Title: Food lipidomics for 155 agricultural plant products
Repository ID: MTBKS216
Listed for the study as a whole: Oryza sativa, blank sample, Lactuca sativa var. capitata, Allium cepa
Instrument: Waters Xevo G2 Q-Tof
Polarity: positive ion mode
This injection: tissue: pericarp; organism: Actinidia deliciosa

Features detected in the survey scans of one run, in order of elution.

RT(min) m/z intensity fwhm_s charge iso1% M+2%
1.32 205.088 8.2e2 2 - - -
1.32 820.595 4.9e2 2 - - -
1.32 777.576 4.5e2 2 - - -
1.32 864.600 3.8e2 1 - - -
1.32 630.471 8.8e2 1 - - -
1.32 506.384 4.0e2 2 - - -
1.33 209.083 6.2e2 3 - - -
1.33 150.029 3.7e2 1 - - -
1.33 864.613 3.1e2 2 - - -
1.33 536.377 3.1e2 2 - - -
1.34 170.129 4.8e2 3 - - -
1.34 820.611 4.3e2 5 - - -
1.34 190.957 1.0e3 2 - - -
1.35 542.421 9.0e2 2 - - -
1.35 658.469 4.2e2 2 - - -
1.35 316.322 3.8e2 2 - - -
1.35 197.001 3.0e2 3 - - -
1.35 316.293 3.6e2 2 - - -
1.35 167.033 3.0e2 3 - - -
1.35 471.349 9.9e2 2 - - -
1.35 776.571 7.6e2 8 - - -
1.35 644.498 4.5e2 4 - - -
1.35 206.086 3.2e2 2 - - -
1.35 514.369 3.2e2 3 - - -
1.36 171.149 7.3e2 7 - - -
1.36 147.930 7.3e2 4 - - -
1.36 586.435 4.9e2 3 - - -
1.36 169.132 4.2e2 2 - - -
1.36 746.528 3.3e2 3 - - -
1.37 600.462 4.2e2 3 - - -
1.37 215.013 3.4e2 4 - - -
1.38 498.395 1.1e3 5 - - -
1.38 542.425 9.9e2 5 - - -
1.38 313.239 6.7e2 2 - - -
1.38 301.217 3.8e2 3 - - -
1.39 732.540 1.0e3 4 - - -
1.39 519.328 9.5e2 5 - - -
1.39 543.430 4.4e2 3 1 36 -
1.40 128.108 3.5e2 2 - - -
1.40 196.995 3.5e2 2 - - -
1.40 922.673 3.8e2 1 - - -
1.42 586.457 5.1e2 1 - - -
1.42 520.337 3.5e2 1 - - -
1.42 835.603 3.1e2 2 - - -
1.43 454.374 9.2e2 4 - - -
1.43 215.017 3.6e2 3 - - -
1.43 169.133 3.0e2 2 - - -
1.43 453.334 9.8e2 2 1 31 -
1.43 635.389 9.1e2 2 - - -
1.44 147.930 6.5e2 3 - - -
1.44 476.267 6.5e2 3 - - -
1.44 636.403 4.1e2 3 - - -
1.44 878.631 3.4e2 3 - - -
1.44 437.335 3.3e2 4 - - -
1.45 170.131 4.6e2 6 - - -
1.45 834.612 4.2e2 1 - - -
1.45 455.372 3.0e2 1 - - -
1.45 476.280 6.7e2 2 - - -
1.45 453.348 3.6e2 2 - - -
1.45 514.372 3.4e2 2 - - -
1.46 469.335 3.5e2 3 - - -
1.46 301.214 3.6e2 1 - - -
1.46 469.310 3.2e2 1 - - -
1.46 410.795 3.2e2 2 - - -
1.47 636.391 5.0e2 3 - - -
1.47 471.345 7.6e2 2 - - -
1.48 746.573 3.9e2 3 - - -
1.48 199.163 3.7e2 2 - - -
1.48 821.610 3.4e2 4 - - -
1.48 169.139 3.3e2 2 - - -
1.48 820.591 4.3e2 2 - - -
1.48 410.344 3.7e2 2 - - -
1.49 635.390 9.7e2 2 - - -
1.49 834.611 4.1e2 3 - - -
1.49 601.456 5.4e2 3 1 30 -
1.49 747.552 4.7e2 2 - - -
1.49 455.337 4.5e2 2 - - -
1.49 542.432 3.9e2 2 - - -
1.49 144.982 2.9e2 8 - - -
1.50 732.539 8.4e2 3 - - -
1.50 777.575 3.4e2 3 - - -
1.50 314.240 3.1e2 5 - - -
1.50 391.290 3.9e2 2 - - -
1.50 197.003 3.6e2 3 - - -
1.50 499.359 3.3e2 2 - - -
1.50 190.958 6.7e2 11 - - -
1.50 171.148 5.6e2 4 - - -
1.50 790.573 4.3e2 3 - - -
1.50 353.263 4.0e2 2 - - -
1.50 301.221 3.4e2 2 - - -
1.50 454.375 3.3e2 3 - - -
1.51 170.124 8.6e2 2 - - -
1.51 732.557 3.9e2 2 - - -
1.51 776.564 6.1e2 5 - - -
1.51 199.171 4.8e2 3 - - -
1.51 791.587 3.1e2 4 - - -
1.51 484.352 2.9e2 1 - - -
1.52 147.933 7.1e2 11 - - -
1.52 277.212 5.1e2 1 - - -
1.52 169.134 3.7e2 3 - - -
